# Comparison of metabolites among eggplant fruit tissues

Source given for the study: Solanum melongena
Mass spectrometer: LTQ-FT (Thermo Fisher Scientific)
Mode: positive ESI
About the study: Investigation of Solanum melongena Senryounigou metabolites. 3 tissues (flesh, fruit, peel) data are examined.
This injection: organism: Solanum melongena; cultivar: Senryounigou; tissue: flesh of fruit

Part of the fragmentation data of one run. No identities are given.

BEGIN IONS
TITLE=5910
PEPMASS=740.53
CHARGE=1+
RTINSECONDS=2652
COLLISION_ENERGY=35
599.52 100
600.61 44
597.45 42
595.55 35
598.85 19
596.51 17
306.41 7
722.29 7
627.55 6
629.50 6
END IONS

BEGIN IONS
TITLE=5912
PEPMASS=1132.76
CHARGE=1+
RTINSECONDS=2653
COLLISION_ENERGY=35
1101.44 100
1102.49 5
1043.59 4
END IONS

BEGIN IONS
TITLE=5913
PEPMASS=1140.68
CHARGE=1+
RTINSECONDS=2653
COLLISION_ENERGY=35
1081.66 100
1082.71 49
1121.66 39
1122.73 22
1083.64 17
1123.69 8
1084.64 5
1111.68 4
1010.61 4
1053.71 4
END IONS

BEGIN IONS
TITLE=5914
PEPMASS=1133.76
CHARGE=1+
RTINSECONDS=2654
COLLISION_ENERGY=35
1101.50 100
1102.48 52
END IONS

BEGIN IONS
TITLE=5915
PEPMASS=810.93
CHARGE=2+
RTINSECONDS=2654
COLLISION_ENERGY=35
736.60 100
680.11 56
737.52 19
1164.59 19
788.15 17
666.15 15
723.22 10
1165.63 9
681.06 9
1221.55 8
793.40 8
1065.55 7
722.51 6
1222.64 6
1166.56 5
728.11 5
788.98 5
994.49 5
456.27 3
END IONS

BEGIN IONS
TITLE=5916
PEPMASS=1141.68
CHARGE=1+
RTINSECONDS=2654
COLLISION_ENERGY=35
1081.68 100
1082.65 66
1121.70 44
1122.71 28
1083.64 26
1123.75 12
1084.63 5
1010.64 4
1124.72 4
1053.63 4
1111.69 3
END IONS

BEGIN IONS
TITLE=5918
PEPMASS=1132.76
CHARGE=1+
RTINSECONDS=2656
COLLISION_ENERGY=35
1101.41 100
1043.41 6
1102.40 5
665.30 3
END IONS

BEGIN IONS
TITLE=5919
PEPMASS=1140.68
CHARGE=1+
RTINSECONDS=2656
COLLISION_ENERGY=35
1081.58 100
1082.65 65
1121.68 40
1122.66 26
1083.68 21
1123.68 8
1084.81 7
1010.56 5
1053.72 4
1124.71 3
1111.69 3
END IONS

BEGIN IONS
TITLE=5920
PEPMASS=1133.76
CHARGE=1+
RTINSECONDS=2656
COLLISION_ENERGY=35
1101.43 100
1102.53 57
1043.36 3
END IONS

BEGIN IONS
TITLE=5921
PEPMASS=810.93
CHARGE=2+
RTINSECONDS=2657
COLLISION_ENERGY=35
737.10 100
736.35 100
680.08 79
1164.60 34
666.15 30
722.65 24
1065.62 22
680.99 20
788.66 20
1165.63 19
1221.65 16
787.88 16
793.20 13
723.48 11
727.84 11
737.93 10
1222.63 9
1066.50 9
994.51 8
666.90 8
794.26 7
1166.71 7
681.67 6
538.29 6
671.23 5
421.38 4
439.15 4
1223.68 4
END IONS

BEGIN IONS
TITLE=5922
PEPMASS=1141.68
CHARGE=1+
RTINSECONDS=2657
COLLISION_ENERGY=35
1081.63 100
1082.65 53
1121.70 36
1122.69 27
1083.65 22
1123.69 10
1084.60 5
1010.73 5
1124.67 4
END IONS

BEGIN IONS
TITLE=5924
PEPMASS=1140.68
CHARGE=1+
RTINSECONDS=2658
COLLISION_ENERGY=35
1081.67 100
1082.68 57
1121.64 40
1122.64 28
1083.66 22
1123.72 12
1084.66 7
1053.68 6
1010.57 6
1124.69 3
END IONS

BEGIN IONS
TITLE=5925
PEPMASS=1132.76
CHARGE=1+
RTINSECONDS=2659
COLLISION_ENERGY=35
1101.43 100
1043.41 6
1102.50 5
665.27 4
END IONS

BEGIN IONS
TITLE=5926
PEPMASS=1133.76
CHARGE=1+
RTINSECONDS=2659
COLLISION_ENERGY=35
1101.48 100
1102.51 53
1043.47 3
END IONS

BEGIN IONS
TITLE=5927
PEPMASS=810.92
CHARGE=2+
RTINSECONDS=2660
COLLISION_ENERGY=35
736.72 100
680.11 66
1164.49 22
788.11 18
722.70 18
737.73 13
681.03 13
1165.57 12
1065.46 9
665.88 9
1221.66 8
666.57 7
728.11 7
789.07 6
1066.60 5
1222.66 5
792.91 5
794.52 3
994.61 3
671.35 3
439.37 3
END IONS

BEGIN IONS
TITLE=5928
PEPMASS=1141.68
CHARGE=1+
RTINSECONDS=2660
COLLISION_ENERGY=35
1081.66 100
1082.64 61
1121.74 44
1083.65 26
1122.75 24
1123.73 11
1084.66 8
1010.68 5
1053.68 5
1124.70 4
1054.63 3
1111.67 3
END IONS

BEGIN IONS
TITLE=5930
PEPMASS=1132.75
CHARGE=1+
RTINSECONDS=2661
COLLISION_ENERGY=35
1101.45 100
1102.42 5
1043.56 5
665.34 3
END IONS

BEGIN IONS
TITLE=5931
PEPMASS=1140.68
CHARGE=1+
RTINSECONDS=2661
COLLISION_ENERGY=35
1081.63 100
1082.68 58
1121.67 39
1083.67 21
1122.62 20
1123.67 8
1084.63 6
END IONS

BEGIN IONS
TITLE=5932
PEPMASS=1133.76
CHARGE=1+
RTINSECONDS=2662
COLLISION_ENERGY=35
1101.50 100
1102.53 51
END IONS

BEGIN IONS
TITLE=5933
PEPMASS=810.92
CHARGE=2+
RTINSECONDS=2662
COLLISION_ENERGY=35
736.65 100
680.21 61
1164.54 21
666.10 20
737.63 19
722.55 16
1165.57 13
788.70 11
681.02 11
1221.65 9
1222.67 8
1065.60 8
787.88 7
793.23 7
727.67 6
1066.66 6
723.61 5
667.11 5
994.49 5
308.22 4
728.77 4
657.99 3
END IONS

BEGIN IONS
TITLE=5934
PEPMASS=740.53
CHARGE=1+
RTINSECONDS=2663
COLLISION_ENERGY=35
599.49 100
597.55 32
600.54 32
595.50 27
596.64 22
598.57 13
306.33 5
337.30 5
317.00 4
721.93 3
629.29 3
627.53 3
END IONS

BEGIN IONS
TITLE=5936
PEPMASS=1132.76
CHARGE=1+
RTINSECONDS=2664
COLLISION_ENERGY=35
1101.43 100
1043.41 5
1102.47 3
665.30 3
END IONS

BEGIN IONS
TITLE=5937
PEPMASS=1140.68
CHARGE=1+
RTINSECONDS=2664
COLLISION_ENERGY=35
1081.62 100
1082.65 52
1121.66 37
1122.69 25
1083.66 22
1123.76 9
1084.70 5
1053.62 3
1111.62 3
END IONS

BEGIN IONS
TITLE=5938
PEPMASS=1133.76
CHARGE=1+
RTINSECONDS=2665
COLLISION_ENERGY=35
1101.47 100
1102.51 49
END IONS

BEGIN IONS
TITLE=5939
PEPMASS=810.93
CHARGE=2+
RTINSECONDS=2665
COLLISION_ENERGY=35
736.64 100
680.12 70
737.57 26
788.16 21
1164.60 21
722.72 20
666.09 17
1165.51 14
681.07 13
1221.67 10
1065.45 10
1066.69 7
727.64 6
1222.69 6
789.36 5
792.93 5
667.14 5
308.28 4
793.64 4
994.39 4
728.57 4
723.63 4
995.46 3
1166.68 3
END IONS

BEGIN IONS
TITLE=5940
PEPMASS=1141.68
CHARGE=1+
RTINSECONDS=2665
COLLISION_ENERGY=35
1081.65 100
1082.68 66
1121.67 40
1083.69 28
1122.69 28
1123.78 9
1084.63 8
1053.67 5
1010.55 5
1111.67 4
END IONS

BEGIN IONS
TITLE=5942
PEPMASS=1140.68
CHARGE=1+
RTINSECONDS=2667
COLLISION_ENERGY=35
1081.62 100
1082.68 59
1121.63 42
1083.66 23
1122.66 19
1123.73 10
1084.69 7
1011.64 4
1010.53 4
END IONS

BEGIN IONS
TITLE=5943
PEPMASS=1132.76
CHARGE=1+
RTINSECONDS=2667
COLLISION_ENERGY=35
1101.38 100
665.37 5
1102.54 5
1043.59 5
END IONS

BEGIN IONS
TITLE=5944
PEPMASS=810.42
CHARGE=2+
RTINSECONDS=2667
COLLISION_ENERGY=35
736.59 100
680.07 67
737.57 22
1164.61 21
681.04 17
722.74 15
788.13 12
665.84 11
666.66 10
793.29 10
1165.60 10
1065.45 9
1221.58 8
1066.59 6
727.69 6
994.55 6
794.18 5
1166.53 5
789.06 5
1222.62 5
308.42 4
456.22 3
667.57 3
682.55 3
END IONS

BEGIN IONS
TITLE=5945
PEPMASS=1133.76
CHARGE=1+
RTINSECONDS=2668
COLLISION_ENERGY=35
1101.52 100
1102.53 40
END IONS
